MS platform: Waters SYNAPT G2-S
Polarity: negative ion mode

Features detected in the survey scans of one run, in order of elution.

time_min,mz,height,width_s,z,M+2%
5.99,409.182,6.8e2,19,-,-
6.01,499.038,1.8e3,116,-,-
6.01,341.157,1.5e3,32,-,-
6.01,325.126,1.0e3,34,-,-
6.01,289.119,6.8e2,8,-,-
6.01,280.118,5.6e2,7,-,-
6.01,340.975,4.8e2,5,-,-
6.01,339.103,4.8e2,17,-,-
6.03,535.957,7.6e2,55,-,-
6.03,255.085,7.1e2,9,-,-
6.03,290.892,6.2e2,14,-,-
6.03,207.068,5.9e2,13,-,-
6.03,463.108,5.6e2,11,-,-
6.03,314.907,5.1e2,12,-,-
6.04,327.132,1.8e3,11,-,-
6.04,493.021,1.3e3,74,-,-
6.04,345.143,1.3e3,9,-,-
6.04,89.025,1.1e3,87,-,-
6.04,244.081,6.7e2,7,-,-
6.04,270.036,6.6e2,5,-,-
6.04,1056.758,6.2e2,9,-,-
6.04,87.009,5.6e2,26,-,-
6.04,293.139,5.5e2,19,-,-
6.07,136.077,1.8e3,11,-,-
6.07,305.151,1.1e3,13,-,-
6.07,391.147,1.0e3,12,-,-
6.07,317.114,8.3e2,11,-,-
6.07,375.063,6.8e2,23,-,-
6.07,413.129,6.5e2,16,-,-
6.07,421.960,6.2e2,17,-,-
6.07,376.885,5.5e2,19,-,-
6.07,99.926,4.6e2,9,-,-
6.07,1037.455,4.4e2,8,-,-
6.09,357.048,2.0e3,107,-,-
6.09,323.160,1.9e3,12,-,-
6.09,395.119,1.3e3,13,-,-
6.09,189.017,9.0e2,7,-,-
6.09,331.056,8.1e2,18,-,-
6.09,383.205,7.8e2,41,-,-
6.09,776.344,7.6e2,7,-,-
